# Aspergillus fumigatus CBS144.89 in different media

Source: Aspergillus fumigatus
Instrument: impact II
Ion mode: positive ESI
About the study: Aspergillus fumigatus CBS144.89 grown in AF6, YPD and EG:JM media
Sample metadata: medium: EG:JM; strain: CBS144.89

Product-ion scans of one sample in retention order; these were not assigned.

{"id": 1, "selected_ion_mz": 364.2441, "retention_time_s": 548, "productMz": [122.0968,137.1269,140.9831,141.0852,147.1109,151.1057,155.1014,180.0954,192.0947,193.1182,194.1107,195.1320,207.0284,208.8912,210.1050,224.1200,233.2205,237.1026,239.8828,248.0445,262.1785,276.0432,276.7546,280.1494,281.2437,283.2599,306.7610,316.2216,318.2384,319.2427,320.2534,321.2566,322.2589,324.3241,325.1453,364.2447], "rel_int": [0.024,0.035,0.029,0.033,0.023,0.054,0.027,0.029,0.025,0.021,0.115,0.027,0.022,0.023,0.024,0.026,0.032,0.024,0.028,0.024,0.021,0.027,0.024,0.027,0.031,0.022,0.021,0.041,0.330,0.053,0.244,0.060,0.025,1.000,0.024,0.211]}

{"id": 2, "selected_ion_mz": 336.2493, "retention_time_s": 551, "productMz": [154.1175,165.1204,170.0047,172.8571,175.1428,206.1097,219.8556,220.1269,221.1303,222.1285,234.1425,240.2645,248.1573,278.2447,280.2603,295.2707], "rel_int": [0.027,0.024,0.025,0.021,0.020,0.027,0.021,1.000,0.120,0.027,0.062,0.035,0.021,0.060,0.022,0.044]}

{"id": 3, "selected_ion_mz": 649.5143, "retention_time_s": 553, "productMz": [151.0915,165.1073,180.0958,194.1101,206.1109,208.1260,220.1268,221.1298,234.1429,279.2281,292.2242,296.2563,318.2385,319.2419,320.2457,332.2191,334.2129,334.2329,335.2161,335.2370,336.2493,337.2525,338.2292,338.2594,349.1672,350.2285,352.2443], "rel_int": [0.047,0.068,0.036,0.047,0.023,0.027,0.951,0.120,0.023,0.039,0.020,0.034,0.332,0.069,0.022,0.030,0.070,0.123,0.020,0.025,1.000,0.212,0.022,0.030,0.026,0.035,0.055]}

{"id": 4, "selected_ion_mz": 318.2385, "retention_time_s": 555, "productMz": [109.0946,122.1009,123.1125,127.8585,131.0784,133.0952,136.1154,140.9843,143.9874,149.1267,154.9965,155.1006,155.9909,156.1072,157.9861,158.0063,161.0907,161.1276,169.0136,169.1166,171.1136,172.1297,172.8579,173.1272,183.9956,190.8678,197.0423,203.1377,217.1930,219.1715,225.0420,233.8516,235.8479,243.2050,255.2292,318.2387], "rel_int": [0.359,0.140,0.398,0.157,0.165,0.382,0.141,0.216,0.165,0.160,0.155,0.350,0.193,0.166,0.161,0.169,0.151,0.196,0.332,0.190,0.144,0.219,0.177,0.179,0.521,0.215,0.151,0.223,0.179,0.345,0.152,0.180,0.191,0.172,0.777,1.000]}

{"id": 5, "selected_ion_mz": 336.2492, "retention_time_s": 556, "productMz": [131.9446,145.0967,154.1165,154.9983,157.0262,164.0988,165.1060,165.1220,167.1008,168.1323,168.8624,170.1108,173.1281,175.1073,179.1382,183.1349,186.2161,194.1118,206.1117,220.1269,221.1295,222.1321,234.1427,240.2643,248.1595,250.0492,251.8300,261.2180,277.2622,278.2461,280.2592,295.2726,296.2779,318.2411,333.3150,334.2317], "rel_int": [0.028,0.027,0.067,0.033,0.031,0.032,0.028,0.036,0.026,0.038,0.030,0.026,0.028,0.036,0.034,0.030,0.045,0.037,0.053,1.000,0.068,0.028,0.033,0.043,0.028,0.027,0.027,0.049,0.036,0.148,0.030,0.156,0.040,0.034,0.028,0.028]}

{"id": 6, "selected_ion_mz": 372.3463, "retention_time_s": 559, "productMz": [254.2445,283.2608,311.2927,312.2960,324.3242,325.3279,354.2988], "rel_int": [0.025,0.074,1.000,0.230,0.125,0.039,0.037]}

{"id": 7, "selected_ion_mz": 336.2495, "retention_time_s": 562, "productMz": [119.0813,135.1090,137.1003,145.0960,152.1006,153.1223,154.1172,158.0072,163.1062,165.1228,172.8577,177.1601,182.1502,200.8626,205.9823,206.1111,207.1140,219.8541,220.1267,227.1963,233.2240,234.1423,240.2636,243.2073,244.8770,250.2504,261.2195,276.1590,277.2623,278.2457,279.1607,279.2470,295.2720,296.2755,318.2372,336.2491], "rel_int": [0.030,0.029,0.031,0.041,0.044,0.116,0.040,0.030,0.080,0.029,0.039,0.028,0.038,0.031,0.035,1.000,0.087,0.028,0.421,0.033,0.059,0.048,0.055,0.029,0.028,0.031,0.032,0.029,0.041,0.108,0.033,0.037,0.123,0.046,0.042,0.049]}

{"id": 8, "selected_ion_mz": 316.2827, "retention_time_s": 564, "productMz": [106.0812,116.0650,121.0990,123.1105,125.0901,131.0816,133.0956,135.1113,140.9814,145.0964,149.1278,151.1075,155.1009,179.1386,183.1344,185.8903,197.7983,203.1401,219.1709,225.0428,233.8496,254.2453,255.2287,256.2333,261.2177,298.2727,299.2760], "rel_int": [0.028,0.041,0.020,0.035,0.023,0.023,0.030,0.049,0.022,0.023,0.023,0.024,0.073,0.023,0.023,0.022,0.027,0.023,0.107,0.027,0.032,0.050,1.000,0.167,0.037,0.408,0.065]}

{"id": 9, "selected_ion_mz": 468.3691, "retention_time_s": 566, "productMz": [109.0964,131.0791,133.0955,141.9544,154.1171,155.1010,156.0974,156.1321,167.1388,169.9980,170.1123,171.1449,172.1284,184.0136,197.0451,205.1544,205.9317,221.2200,226.0635,227.0571,227.1964,234.0641,245.2226,261.2205,263.2333,270.2421,277.2146,279.2315,280.2633,282.2780,283.2797,296.2564,318.2389,385.2929,414.3065,415.3194], "rel_int": [0.330,0.386,0.365,0.458,0.509,0.858,0.393,0.319,0.321,0.698,0.902,0.381,0.802,0.793,0.447,0.321,0.281,0.340,0.307,0.340,0.437,0.305,0.963,0.414,0.661,0.288,0.737,0.595,0.447,1.000,0.525,0.302,0.784,0.439,0.281,0.363]}

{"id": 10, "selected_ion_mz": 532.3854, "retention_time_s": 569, "productMz": [133.0812,133.0951,155.1016,165.0867,172.1279,194.1107,206.1107,208.1287,210.1055,220.1264,221.1311,222.1062,233.1887,240.1183,242.1719,243.2051,249.1824,261.2169,263.2355,268.2935,270.2400,277.2139,278.2200,278.2432,280.2605,309.1491,318.2381,319.2384,349.1669,350.1750,351.1848,354.1708,370.1580,380.2103,403.2349,498.3439], "rel_int": [0.082,0.068,0.078,0.143,0.169,0.181,0.202,0.075,0.092,0.149,0.087,0.090,0.127,0.088,0.072,0.088,0.078,0.100,0.081,0.070,0.174,0.351,0.094,0.094,0.082,0.102,1.000,0.203,0.080,0.105,0.073,0.072,0.078,0.072,0.113,0.076]}

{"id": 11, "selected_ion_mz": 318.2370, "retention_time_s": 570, "productMz": [113.9587,116.0643,119.0801,121.0980,133.9247,135.9210,139.0690,147.1123,149.0536,149.1277,155.1021,155.1362,155.9901,156.0969,161.0522,161.1272,169.0135,170.0063,173.1285,175.9980,181.0147,189.1586,193.8536,212.8649,217.8559,219.1686,225.0443,233.8538,235.8467,254.2451,255.2293,256.2328,256.2602,298.2693,299.2785,318.2387], "rel_int": [0.096,0.124,0.058,0.083,0.081,0.066,0.057,0.085,0.057,0.062,0.195,0.058,0.069,0.066,0.058,0.061,0.082,0.100,0.059,0.069,0.075,0.068,0.056,0.075,0.062,0.224,0.064,0.109,0.070,0.108,1.000,0.133,0.132,0.130,0.084,0.251]}

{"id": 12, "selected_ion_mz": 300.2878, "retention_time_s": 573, "productMz": [113.0535,119.0802,121.0960,122.0996,123.1113,125.0900,128.1376,131.0797,133.0955,135.1113,136.1147,147.1120,149.0903,149.1270,150.1302,153.1222,154.1260,155.1380,167.1373,168.1410,169.1171,170.1204,171.8485,172.8577,183.1326,184.1367,189.8608,190.8691,199.8573,212.2329,215.8853,240.2653,243.2066,254.2450,256.2604,282.2775], "rel_int": [0.065,0.110,0.227,0.066,0.096,0.057,0.051,0.054,0.098,0.259,0.135,0.065,0.072,0.150,0.074,0.133,0.090,0.092,0.058,0.051,1.000,0.357,0.067,0.089,0.141,0.118,0.152,0.085,0.111,0.066,0.073,0.123,0.054,0.052,0.063,0.072]}

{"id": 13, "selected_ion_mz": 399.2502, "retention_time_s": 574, "productMz": [146.0762,283.2607,284.2639,296.2917,311.2927,312.2958,313.2987,379.3130], "rel_int": [0.042,0.365,0.058,0.031,1.000,0.212,0.035,0.021]}

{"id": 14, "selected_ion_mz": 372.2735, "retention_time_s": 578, "productMz": [119.0791,123.1111,133.0955,141.1212,147.1124,151.1066,155.1018,161.1269,163.1442,175.1448,201.8591,219.2071,244.7895,245.2219,254.2835,262.8019,263.2340,268.2600,270.2404,272.2939,272.7970,282.2761,283.2614,284.2639,293.2113,308.2923,310.2708,311.2928,312.2932,323.2365,324.3241,325.3273,368.3870,368.4244,369.3860,369.4282], "rel_int": [0.090,0.064,0.080,0.058,0.082,0.091,0.096,0.081,0.069,0.248,0.062,0.126,0.136,0.233,0.069,0.075,0.182,0.327,0.056,0.063,0.077,0.062,0.906,0.188,0.063,0.147,0.068,0.487,0.175,0.082,1.000,0.314,0.114,0.194,0.058,0.137]}

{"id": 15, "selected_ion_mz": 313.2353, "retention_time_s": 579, "productMz": [117.0649,119.0800,121.0956,123.1098,131.0798,135.1105,145.0957,147.1122,149.0901,149.1275,151.1066,153.1223,155.1010,155.9903,161.1284,163.1077,165.1225,169.1174,173.1276,175.1439,177.1590,179.1381,183.1328,212.1965,215.1751,221.1848,233.8511,247.2028,248.2053,255.2291,256.2604,261.2183,275.1957,277.2123,293.2069,298.2754], "rel_int": [0.145,0.236,0.197,0.133,0.203,0.220,0.170,0.107,0.315,0.263,0.186,0.194,0.330,0.125,0.153,0.209,0.398,0.209,0.138,0.170,0.108,0.326,0.145,0.100,0.112,0.111,0.141,1.000,0.155,0.599,0.107,0.120,0.108,0.115,0.159,0.120]}

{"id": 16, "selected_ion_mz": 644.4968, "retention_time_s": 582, "productMz": [133.0803,155.1012,177.1071,194.1104,206.1105,220.1276,221.1348,236.1225,248.1217,261.2184,263.2354,277.2126,279.2296,280.2606,292.2239,294.2401,296.2550,298.2722,300.2271,302.2430,303.2476,318.2384,319.2425,320.2543,332.2188,332.2542,334.2328,336.2492,348.2129,348.2509,350.2285,352.2435,371.2267,459.2802,460.2818,642.4807], "rel_int": [0.205,0.039,0.145,0.031,0.052,0.070,0.072,0.041,0.040,0.060,0.069,0.057,0.043,0.063,0.029,0.058,0.043,0.057,0.036,0.113,0.029,1.000,0.203,0.239,0.098,0.048,0.158,0.238,0.060,0.029,0.170,0.059,0.034,0.100,0.029,0.045]}

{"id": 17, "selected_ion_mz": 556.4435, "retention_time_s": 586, "productMz": [133.0806,153.1231,155.1008,177.1074,193.1157,201.1069,221.1345,225.0376,239.1464,242.0429,245.2228,260.0552,261.2178,263.2346,265.1595,270.2402,277.2159,280.2621,283.1724,283.2601,311.2917,312.2967,318.2392,319.2409,320.2559,327.2000,328.2057,340.3200,341.3232,349.1726,351.1836,352.1812,366.2591,369.2259,371.2269,372.2285], "rel_int": [0.947,0.075,0.111,1.000,0.078,0.216,0.290,0.087,0.163,0.122,0.077,0.100,0.088,0.117,0.200,0.091,0.074,0.181,0.194,0.188,0.454,0.125,0.177,0.105,0.134,0.156,0.114,0.372,0.117,0.091,0.114,0.075,0.180,0.128,0.643,0.167]}

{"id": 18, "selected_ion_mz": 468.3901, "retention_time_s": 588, "productMz": [133.0800,152.1017,155.1014,161.1267,165.1224,169.9981,170.1125,170.1491,171.1435,172.1281,177.1078,184.0129,194.9371,195.1202,204.9327,221.1339,225.1093,239.1453,240.0772,243.2066,245.2234,253.2471,263.2340,277.2136,279.2290,280.2605,281.2444,283.1721,284.1780,296.2553,311.2920,328.3193,344.7157,368.3511,369.3558,466.4974], "rel_int": [0.754,0.135,0.412,0.179,0.146,0.188,1.000,0.125,0.143,0.509,0.621,0.195,0.120,0.161,0.257,0.139,0.119,0.237,0.132,0.147,0.311,0.117,0.463,0.291,0.326,0.591,0.161,0.735,0.152,0.180,0.312,0.177,0.163,0.523,0.189,0.229]}

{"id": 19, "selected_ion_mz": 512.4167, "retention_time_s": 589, "productMz": [133.0804,155.1019,170.1132,171.1444,174.9458,177.1074,192.9582,193.1170,194.1112,202.9527,204.9323,215.9729,216.9734,217.9538,221.1334,227.1968,238.1016,239.1466,243.2082,245.2222,261.2175,263.2337,277.2175,278.2435,279.2310,280.2605,283.1724,308.1399,309.1492,318.2396,327.2004,328.2022,404.7927,508.5453,509.5498,510.5559], "rel_int": [0.808,0.196,0.160,0.096,0.158,0.724,0.294,0.089,0.105,0.290,0.090,0.565,0.094,0.252,0.107,0.116,0.319,0.113,0.108,0.132,0.153,0.221,0.091,0.108,0.112,0.168,0.152,0.093,0.105,0.128,0.405,0.097,0.121,1.000,0.909,0.166]}

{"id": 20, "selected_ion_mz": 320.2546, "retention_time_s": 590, "productMz": [119.0790,127.8568,133.0972,135.9216,145.0590,149.1260,152.0654,159.1134,168.0053,169.0128,172.8588,174.8284,174.8657,185.8888,185.9226,189.8596,190.8675,192.1062,199.8550,201.8718,203.1369,212.9740,218.8621,219.1706,219.8544,225.9646,235.8487,253.8596,255.2294,256.2325,261.1793,261.2247,279.0908,280.1427,318.2398,318.3133], "rel_int": [0.257,0.257,0.215,0.379,0.205,0.245,0.208,0.290,0.248,0.352,0.592,0.243,0.220,0.391,0.203,0.240,0.324,0.218,0.257,0.203,0.240,0.200,0.327,1.000,0.260,0.233,0.648,0.210,0.817,0.460,0.332,0.213,0.339,0.324,0.621,0.381]}

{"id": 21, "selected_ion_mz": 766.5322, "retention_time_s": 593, "productMz": [133.0798,147.0746,149.0179,149.0907,150.0222,170.0052,171.1433,177.1077,178.1148,184.0688,193.1165,194.1102,209.1132,220.1282,221.1353,247.2030,258.0617,265.1611,270.2408,273.2197,291.2292,292.2318,294.2446,296.2560,296.9971,318.2392,320.2498,322.1445,335.2568,336.2563,351.1806,352.1750,355.1732,386.1536,456.8289,766.5393], "rel_int": [0.311,0.106,0.131,0.103,0.083,0.109,0.083,0.360,0.086,0.239,0.150,0.165,0.102,0.088,0.175,0.309,0.103,0.208,0.116,0.198,1.000,0.253,0.097,0.087,0.119,0.294,0.109,0.086,0.160,0.102,0.113,0.087,0.090,0.137,0.107,0.127]}

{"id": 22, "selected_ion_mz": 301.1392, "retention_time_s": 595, "productMz": [119.0819,121.0961,133.0578,135.1108,136.1157,137.0905,139.8580,147.1118,155.1014,162.1237,165.9728,170.0053,170.0211,170.8630,171.8480,172.1280,172.8560,175.1429,183.1337,183.9961,189.8611,190.8667,199.8560,200.8642,207.8722,208.8716,212.2334,215.8845,229.0269,245.0603,245.2223,247.0375,247.0738,282.2768,298.3097,298.3437], "rel_int": [0.337,0.295,0.256,0.442,0.543,0.397,0.244,0.312,0.570,0.242,0.477,0.281,0.258,0.287,0.310,0.289,0.568,0.271,0.273,0.250,1.000,0.467,0.628,0.364,0.498,0.275,0.831,0.267,0.277,0.521,0.351,0.448,0.527,0.254,0.273,0.318]}

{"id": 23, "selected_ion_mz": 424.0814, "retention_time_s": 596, "productMz": [133.0799,149.0177,149.9711,150.0208,165.9665,175.1451,177.9666,184.0183,184.1648,193.1542,193.9628,204.9660,219.9613,221.9574,222.9604,223.0614,224.0341,227.1973,236.1269,238.0501,239.0565,239.9679,245.2221,248.9454,256.2598,266.9557,268.0589,270.2387,278.0231,282.2773,283.2623,309.2765,324.3245,325.3282,406.3289,420.2820], "rel_int": [0.071,0.466,0.084,0.089,0.080,0.064,0.121,0.079,0.069,0.065,0.081,0.070,0.076,1.000,0.107,0.071,0.071,0.271,0.089,0.115,0.080,0.146,0.070,0.377,0.451,0.119,0.113,0.092,0.163,0.071,0.128,0.103,0.667,0.076,0.094,0.079]}

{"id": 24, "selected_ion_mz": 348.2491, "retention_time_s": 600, "productMz": [119.0807,125.0541,133.0959,137.1017,137.9575,139.1053,147.1120,149.0918,155.1026,155.9811,177.1603,194.1115,210.1049,216.8619,219.8556,227.1964,229.0272,236.1218,240.2272,245.0572,245.0760,246.2260,247.0392,247.0748,248.0460,248.0779,262.1386,263.0720,265.0857,276.1531,282.2791,283.2610,291.0660,292.0692,302.2447,309.0775], "rel_int": [0.102,0.060,0.075,0.053,0.049,0.056,0.079,0.062,0.059,0.047,0.063,0.050,0.058,0.053,0.076,0.344,0.050,0.051,0.076,0.147,0.058,0.048,0.049,1.000,0.062,0.150,0.058,0.089,0.076,0.066,0.048,0.092,0.628,0.085,0.138,0.119]}

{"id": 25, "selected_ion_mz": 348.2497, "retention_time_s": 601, "productMz": [121.0974,135.0751,135.1108,137.1011,142.1179,145.0959,147.1120,151.1057,155.1009,159.1115,170.0058,180.1351,189.9580,194.1102,206.1111,210.1061,219.8561,220.1272,222.1067,222.1424,227.1967,229.0254,234.1045,236.1218,245.0606,245.2265,247.0749,248.0556,248.0795,265.0847,266.0894,283.2614,291.0653,292.0692,302.2427,309.0766], "rel_int": [0.112,0.062,0.063,0.161,0.100,0.060,0.143,0.058,0.146,0.068,0.090,0.066,0.078,0.066,0.111,0.060,0.074,0.083,0.060,0.058,0.184,0.061,0.073,0.075,0.238,0.072,0.565,0.061,0.090,0.262,0.061,0.088,1.000,0.136,0.344,0.167]}

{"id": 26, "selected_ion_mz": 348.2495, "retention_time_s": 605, "productMz": [121.0949,123.1121,125.0904,133.0951,135.1123,136.1129,137.1009,149.1269,155.1009,169.0135,175.1439,184.1637,194.1115,203.1395,219.1700,220.1730,222.1059,227.1949,236.1219,237.8662,245.0598,245.0812,245.2225,246.2260,247.0752,248.1232,263.0696,265.0879,276.1553,283.2622,291.0661,292.0677,302.2429,304.1861,309.0764,346.3433], "rel_int": [0.177,0.140,0.199,0.198,0.129,0.147,0.342,0.157,0.293,0.148,0.171,0.145,0.207,0.212,0.307,0.136,0.155,0.290,0.183,0.159,0.153,0.143,0.151,0.182,1.000,0.171,0.193,0.302,0.140,0.402,0.530,0.231,0.906,0.145,0.296,0.217]}

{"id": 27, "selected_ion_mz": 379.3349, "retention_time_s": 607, "productMz": [131.0800,133.0968,137.1019,143.0801,145.0957,147.1125,154.9972,155.1018,155.9884,157.0967,159.1122,160.1152,169.0137,171.1106,173.1273,177.1578,184.0224,185.1277,190.0816,190.1546,197.1271,199.1437,201.1588,213.1597,228.2277,239.1746,253.1920,256.2622,281.0387,299.0456,332.2172,340.3575,341.3604,375.2512,376.2511,377.2088], "rel_int": [0.268,0.256,0.391,0.331,0.691,0.459,0.221,0.181,0.186,0.387,1.000,0.223,0.223,0.197,0.336,0.206,0.314,0.228,0.493,0.283,0.269,0.797,0.308,0.354,0.605,0.241,0.431,0.232,0.175,0.224,0.750,0.683,0.308,0.206,0.554,0.177]}

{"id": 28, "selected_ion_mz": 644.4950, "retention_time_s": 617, "productMz": [133.0804,155.1015,177.1071,220.1274,261.2186,263.2349,277.2138,279.2286,280.2609,302.2433,303.2463,318.2386,319.2415,320.2516,332.2182,334.2337,336.2501,346.2703,348.2509,350.2297], "rel_int": [0.052,0.026,0.062,0.029,0.029,0.038,0.024,0.031,0.039,0.140,0.032,1.000,0.230,0.045,0.027,0.048,0.055,0.029,0.021,0.041]}

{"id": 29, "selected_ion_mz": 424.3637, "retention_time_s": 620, "productMz": [133.0800,155.1013,172.1284,177.1076,195.1177,221.1337,239.1454,240.1492,241.1514,254.2447,271.1515,294.2413,310.1656,324.3248,338.1941,341.1967,406.3328,407.3357,408.3403,422.3236], "rel_int": [0.053,0.034,0.178,0.051,0.032,0.022,1.000,0.125,0.027,0.037,0.029,0.022,0.022,0.066,0.029,0.026,0.023,0.132,0.051,0.057]}

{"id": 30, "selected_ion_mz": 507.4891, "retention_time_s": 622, "productMz": [123.1112,133.0803,135.1110,149.1269,163.1434,170.1493,177.1081,177.1600,198.1812,212.0876,219.2071,220.2107,230.0989,237.2178,238.2209,239.2334,254.2450,255.2481,256.2598,257.2637,266.2818,267.2852,268.2974,269.3008,270.3055,283.2610,284.2645,318.2388,468.3338,486.3432,487.3469,504.5149,505.5180], "rel_int": [0.022,0.034,0.028,0.035,0.037,0.022,0.022,0.022,0.025,0.045,0.304,0.053,0.030,0.288,0.039,0.067,0.924,0.167,0.123,0.023,0.222,0.064,1.000,0.206,0.025,0.615,0.150,0.042,0.022,0.201,0.072,0.092,0.039]}

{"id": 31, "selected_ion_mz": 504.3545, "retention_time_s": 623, "productMz": [155.1014,172.1288,219.2066,237.2176,254.2451,255.2483,266.2833,268.2986,485.3478,486.3438,487.3470,488.3491,502.3752,502.4992,504.3533], "rel_int": [0.025,0.085,0.020,0.061,1.000,0.127,0.049,0.031,0.037,0.754,0.226,0.043,0.022,0.073,0.071]}

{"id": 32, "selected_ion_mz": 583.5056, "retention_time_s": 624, "productMz": [133.0796,142.1172,155.1014,158.0063,170.1125,172.1282,174.9878,194.1114,237.2193,238.0479,252.1181,254.2451,255.2287,261.2181,270.2380,274.9152,275.9122,279.2309,280.2602,282.2761,288.2503,290.2060,292.2246,296.2561,298.2722,304.2598,307.1568,318.2384,327.2699,332.2180,366.2589,368.3504,369.3566,371.2281,501.3767,502.3803], "rel_int": [0.149,0.081,1.000,0.074,0.086,0.409,0.082,0.135,0.088,0.080,0.100,0.424,0.243,0.117,0.084,0.303,0.110,0.074,0.074,0.180,0.130,0.275,0.076,0.093,0.185,0.080,0.077,0.469,0.148,0.077,0.103,0.244,0.108,0.093,0.212,0.092]}

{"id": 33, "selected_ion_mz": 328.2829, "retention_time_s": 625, "productMz": [114.0855,121.0082,121.0954,123.1116,125.0903,128.1012,133.0958,135.1112,139.1061,142.1166,147.1110,149.1271,151.1425,153.1220,161.1280,163.1432,165.1576,167.1378,170.1491,177.1583,186.2180,191.1750,198.2173,205.1912,212.1965,215.8857,217.8799,240.2646,241.2686,247.2388,248.2427,264.2661,265.2502,282.2763,283.2793,326.3772], "rel_int": [0.150,0.153,0.528,0.200,0.287,0.185,0.238,0.834,0.479,0.264,0.149,0.722,0.148,0.328,0.154,0.547,0.148,0.204,0.154,0.319,0.153,0.298,0.165,0.150,0.150,0.368,0.215,0.946,0.205,0.859,0.151,0.224,0.671,1.000,0.285,0.558]}

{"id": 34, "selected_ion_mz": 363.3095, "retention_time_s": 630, "productMz": [121.0961,135.0769,155.1016,155.1366,159.1117,160.9680,163.0706,167.1021,169.1173,170.1112,173.1266,183.9946,188.0154,192.0925,194.1134,208.1269,210.1051,219.1684,222.1411,229.1303,236.8951,241.2131,251.0427,255.2266,256.2613,259.1514,261.2207,274.1378,280.1505,316.2211,318.2375,319.2397,320.2539,321.2575,346.1631,360.3601], "rel_int": [0.119,0.066,0.179,0.109,0.067,0.095,0.160,0.076,0.072,0.112,0.068,0.075,0.088,0.080,0.079,0.071,0.068,0.071,0.071,0.092,0.097,0.110,0.087,0.121,0.100,0.078,0.091,0.076,0.151,0.107,0.279,0.171,1.000,0.178,0.074,0.099]}

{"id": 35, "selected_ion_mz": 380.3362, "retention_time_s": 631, "productMz": [133.0803,137.1021,151.0910,155.9894,158.0054,170.0072,170.9908,172.0019,179.1024,190.0821,190.1534,194.1106,195.1164,198.0112,199.1385,210.1066,210.1776,224.0367,231.2069,236.0708,238.0488,256.2611,266.9488,275.8870,280.1662,302.1541,308.1997,308.2954,324.3238,332.2177,334.2331,336.1946,336.2497,340.3561,377.2024,378.2237], "rel_int": [0.732,0.154,0.187,0.141,0.172,0.158,0.122,0.208,0.128,0.672,0.194,0.392,0.445,0.203,0.141,0.244,0.120,0.132,0.122,0.202,0.142,0.345,0.127,0.128,0.139,0.120,0.168,0.177,0.148,1.000,0.188,0.188,0.231,0.541,0.250,0.159]}

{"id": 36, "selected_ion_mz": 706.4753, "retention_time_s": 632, "productMz": [133.0804,134.0832,161.0755,165.0858,175.0925,177.1074,178.1119,184.0686,191.1022,193.1188,194.1111,205.1029,209.1130,220.1275,221.1349,247.2023,248.2065,249.1299,265.1615,273.2192,289.2502,291.2296,292.2329,317.2446,318.2395,320.2529,335.2568,364.2453,366.2596,503.3079,551.3298,563.5424,564.5449,607.3911,663.4586,706.4745], "rel_int": [0.294,0.045,0.060,0.127,0.045,0.353,0.045,0.055,0.050,0.042,0.070,0.239,0.105,0.058,0.079,0.501,0.119,0.050,0.065,0.087,0.068,1.000,0.240,0.039,0.098,0.072,0.125,0.074,0.134,0.070,0.040,0.228,0.110,0.077,0.048,0.135]}

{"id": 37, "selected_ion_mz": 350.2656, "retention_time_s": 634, "productMz": [122.0905,129.0649,137.1018,139.1046,143.0807,147.1107,155.0999,161.0907,162.9858,165.1081,170.0054,172.8562,180.0953,184.0219,194.1111,206.9651,210.1065,222.1073,227.1973,236.1221,247.0746,250.1395,253.2304,254.8657,257.0975,267.2462,267.7926,271.7778,275.8093,276.1559,289.7881,299.7847,300.7855,304.2580,305.2967,347.1530], "rel_int": [0.206,0.200,1.000,0.243,0.283,0.202,0.435,0.250,0.229,0.210,0.761,0.231,0.216,0.272,0.775,0.229,0.302,0.283,0.534,0.624,0.303,0.216,0.310,0.395,0.250,0.206,0.227,0.241,0.214,0.258,0.287,0.867,0.227,0.565,0.210,0.277]}

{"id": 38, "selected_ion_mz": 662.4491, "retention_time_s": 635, "productMz": [133.0802,155.1011,165.0863,177.1074,194.1107,205.1028,206.1105,209.1131,220.1268,221.1334,247.2023,248.2062,273.2187,291.2296,292.2327,302.2436,303.2475,318.2384,319.2418,320.2534,332.2180,334.2337,335.2573,336.2504,350.2285,350.2654,364.2455,366.2606,367.2650,459.2813,495.2662,496.2713,551.3301,552.3329,607.3931,662.4501], "rel_int": [0.491,0.070,0.157,0.476,0.089,0.262,0.117,0.107,0.257,0.137,0.542,0.129,0.066,1.000,0.195,0.304,0.067,0.604,0.125,0.125,0.091,0.239,0.095,0.218,0.108,0.252,0.149,0.331,0.066,0.093,0.319,0.116,0.312,0.084,0.120,0.156]}

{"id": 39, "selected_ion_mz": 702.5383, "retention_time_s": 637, "productMz": [133.0804,147.0750,155.1016,155.1741,177.1077,184.0683,194.1104,205.1032,221.1341,247.2023,248.2067,277.2131,280.2618,291.2300,292.2349,302.2443,318.2381,320.2552,333.1729,334.2341,335.2568,336.1795,336.2486,364.2443,366.2605,377.3194,378.2247,388.1534,424.4515,459.2845,503.3065,504.3100,551.3323,563.5406,564.5452,565.5479], "rel_int": [0.822,0.090,0.129,0.093,0.732,0.134,0.157,0.231,0.241,0.362,0.118,0.093,0.115,0.802,0.143,0.117,0.329,0.130,0.188,0.094,0.083,0.110,0.108,0.193,0.249,0.114,0.133,0.151,0.177,0.079,0.205,0.076,0.101,1.000,0.331,0.117]}

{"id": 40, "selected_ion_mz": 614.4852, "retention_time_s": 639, "productMz": [121.0590,133.0803,134.0834,165.0859,175.0920,177.1074,178.1110,183.2055,194.1110,205.1034,206.1099,209.1136,220.1278,221.1343,239.1454,247.2022,265.1618,273.2188,280.2615,283.1735,290.2076,291.2295,292.2322,302.2441,309.1902,318.2388,319.2416,327.1997,332.2168,335.2573,336.1812,336.2519,371.2273,415.2534,416.2591,447.2586], "rel_int": [0.038,1.000,0.052,0.138,0.053,0.952,0.051,0.044,0.042,0.067,0.040,0.076,0.039,0.177,0.062,0.341,0.061,0.041,0.041,0.073,0.065,0.611,0.104,0.041,0.045,0.981,0.238,0.086,0.038,0.042,0.046,0.044,0.126,0.368,0.071,0.071]}
